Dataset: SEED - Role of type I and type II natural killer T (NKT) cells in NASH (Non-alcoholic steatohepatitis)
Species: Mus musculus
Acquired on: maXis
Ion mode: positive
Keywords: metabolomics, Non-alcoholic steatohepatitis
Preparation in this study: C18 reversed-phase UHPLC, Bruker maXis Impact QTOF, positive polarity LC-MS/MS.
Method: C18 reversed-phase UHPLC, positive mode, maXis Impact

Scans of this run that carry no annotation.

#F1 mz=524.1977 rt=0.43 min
big peaks, over 25%: 136.0760 165.0550 182.0813. mid-size peaks, 5 to 25%: 123.0444 137.0796 147.0446 166.0583 183.0844. small peaks, up to 5%: 119.0497.

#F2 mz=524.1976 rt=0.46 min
big peaks, over 25%: 136.0761 165.0550 182.0815. mid-size peaks, 5 to 25%: 123.0447 137.0795 147.0444 166.0584 183.0844. small peaks, up to 5%: 119.0496.

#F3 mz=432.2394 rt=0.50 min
big peaks, over 25%: 206.0705 224.0807 319.1544 337.1652. mid-size peaks, 5 to 25%: 160.0647 170.0495 188.0602 189.0442 207.0552 301.1442 320.1576 338.1687. small peaks, up to 5%: 171.0331 302.1415.

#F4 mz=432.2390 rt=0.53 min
big peaks, over 25%: 206.0700 224.0812 319.1547 337.1651. mid-size peaks, 5 to 25%: 170.0480 171.0330 188.0597 189.0434 207.0537 301.1440 302.1358 320.1571 338.1676. small peaks, up to 5%: 142.0543.

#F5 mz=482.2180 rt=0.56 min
big peaks, over 25%: 220.0281 238.0401 256.0504 351.1228. mid-size peaks, 5 to 25%: 176.0400 194.0412 212.0577 224.0835 239.0414 274.0622 319.1551 352.1250 353.1273 369.1330.

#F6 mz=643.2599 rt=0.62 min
big peaks, over 25%: 261.0279 279.0388 321.0501 512.1659. mid-size peaks, 5 to 25%: 154.0845 243.0173 248.0812 266.0917 290.0913 291.0397 320.1011 350.1149 365.1047 513.1676.

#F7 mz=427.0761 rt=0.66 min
big peaks, over 25%: 158.9969 170.9964 182.9976 189.0072 201.0061 219.0193 237.0291 243.0187 261.0287 279.0393. mid-size peaks, 5 to 25%: 98.9758 191.0397 200.0464 319.1549.

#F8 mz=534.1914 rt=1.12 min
big peaks, over 25%: 204.0335 222.0439 240.0544 369.1122. mid-size peaks, 5 to 25%: 120.0816 166.0847 178.0543 196.0643 223.0467 241.0578 370.1150 387.1235 391.0927. small peaks, up to 5%: 188.0689.

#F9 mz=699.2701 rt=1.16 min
big peaks, over 25%: 166.0861 369.1121 387.1223 572.1390. mid-size peaks, 5 to 25%: 120.0809 188.0681 222.0446 240.0544 370.1160 391.0948 573.1398 590.1487. small peaks, up to 5%: 204.0348 388.1261.

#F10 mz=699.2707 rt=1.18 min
big peaks, over 25%: 166.0864 369.1126 572.1377. mid-size peaks, 5 to 25%: 120.0808 167.0891 188.0678 222.0443 240.0550 370.1158 387.1229 388.1257 391.0938 573.1416 590.1480.

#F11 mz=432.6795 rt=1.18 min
big peaks, over 25%: 120.0810 166.0865 204.0318 222.0447 240.0551 369.1111. mid-size peaks, 5 to 25%: 167.0906 176.0179 178.0534 196.0650 223.0459 238.0146 370.1167 387.1225.

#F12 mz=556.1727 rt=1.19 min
big peaks, over 25%: 391.0949 392.0970. mid-size peaks, 5 to 25%: 120.0817 166.0872 188.0689 210.0476 244.0249 246.0196 300.0410 388.0866 409.1053. small peaks, up to 5%: 228.0087 303.0913 410.1101.

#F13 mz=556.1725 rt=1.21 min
big peaks, over 25%: 391.0943 392.0970. mid-size peaks, 5 to 25%: 120.0813 166.0851 188.0673 210.0490 244.0262 246.0197 388.0831 389.0837 409.1029. small peaks, up to 5%: 300.0374 303.0878 373.0878.

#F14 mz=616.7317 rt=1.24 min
big peaks, over 25%: 120.0808 166.0867 188.0673 391.0937 540.0059 572.1404. mid-size peaks, 5 to 25%: 167.0910 373.1346 392.0984 393.9698 477.9880 558.0134 573.1375 590.1473.

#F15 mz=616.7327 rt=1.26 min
big peaks, over 25%: 120.0805 166.0861 188.0697 391.0938 540.0050 572.1387 573.1423. mid-size peaks, 5 to 25%: 222.0458 392.0963 413.9771 475.9926 477.9905 558.0182 590.1431.

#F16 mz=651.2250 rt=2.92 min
big peaks, over 25%: 188.0693 261.0553 279.0649 447.1318 448.1345. mid-size peaks, 5 to 25%: 205.0983 243.0444 280.0757 402.1142 430.1081 446.8644 466.1108 469.1172 503.0920.

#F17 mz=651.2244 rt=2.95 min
big peaks, over 25%: 188.0707 261.0545 279.0634 447.1330. mid-size peaks, 5 to 25%: 205.0964 243.0428 310.1320 316.0564 402.1124 430.1118 446.8607 448.1337 466.1057 469.1150.

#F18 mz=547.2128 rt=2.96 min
big peaks, over 25%: 188.0706 205.0972. mid-size peaks, 5 to 25%: 146.0607 189.0734. small peaks, up to 5%: 132.0816 159.0940 206.0990.

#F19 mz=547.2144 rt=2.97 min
big peaks, over 25%: 188.0705. mid-size peaks, 5 to 25%: 146.0609 159.0925 189.0753 205.0973 206.1006. small peaks, up to 5%: 132.0822 261.0510 503.0975.

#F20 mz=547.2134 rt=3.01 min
big peaks, over 25%: 188.0710 205.0969. mid-size peaks, 5 to 25%: 146.0597 159.0924 189.0731. small peaks, up to 5%: 144.0840 206.1014.

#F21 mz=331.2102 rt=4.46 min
big peaks, over 25%: 331.2090. mid-size peaks, 5 to 25%: 329.1940. small peaks, up to 5%: 269.9181 299.9102.

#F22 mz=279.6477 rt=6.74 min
big peaks, over 25%: 104.1075 112.9915 124.9999 131.0021 136.9318 162.9477 180.9551 184.0739. mid-size peaks, 5 to 25%: 86.0985 154.9421 172.9532 198.9682 210.9698 216.9787.

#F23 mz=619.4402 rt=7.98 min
big peaks, over 25%: 393.9729 477.9891 540.0040 558.0160 619.4394. mid-size peaks, 5 to 25%: 331.9579 413.9758 415.9756 455.9884 457.9817 475.9904 541.0135 617.3671. small peaks, up to 5%: 287.9482.

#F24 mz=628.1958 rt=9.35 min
big peaks, over 25%: 223.0642 225.0444 285.0099 299.0621 355.0704 356.0714 359.0292. mid-size peaks, 5 to 25%: 73.0485 266.9988 281.0518 286.0103 300.0630 357.0650 371.1008.

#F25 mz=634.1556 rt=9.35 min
big peaks, over 25%: 357.0703 634.1522. mid-size peaks, 5 to 25%: 73.0482 223.0599 285.0081 287.0063 300.0614 301.0582 356.0690 358.0699 359.0663 361.0295 365.1028 373.1066.

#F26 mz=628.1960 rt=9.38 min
big peaks, over 25%: 223.0634 285.0098 299.0611 355.0694 356.0687. mid-size peaks, 5 to 25%: 167.0555 224.0652 225.0444 281.0489 297.0807 300.0594 357.0707 359.0308 371.1017.

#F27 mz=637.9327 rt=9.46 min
big peaks, over 25%: 87.0442 203.1292 226.9520 365.1104 390.8584 617.4065 635.1492 636.1504. mid-size peaks, 5 to 25%: 311.2890.

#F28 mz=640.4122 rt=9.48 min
big peaks, over 25%: 640.4087. mid-size peaks, 5 to 25%: 87.0452 203.0488 311.2964 365.1061 617.4048 617.9065.

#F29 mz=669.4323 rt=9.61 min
big peaks, over 25%: 669.4326. mid-size peaks, 5 to 25%: 87.0448 365.1078 646.4303. small peaks, up to 5%: 311.2932.

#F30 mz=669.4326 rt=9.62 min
big peaks, over 25%: 669.4315. mid-size peaks, 5 to 25%: 87.0450 203.1294 365.1087 646.4341. small peaks, up to 5%: 81.0306 184.8911 311.2943 646.9242.
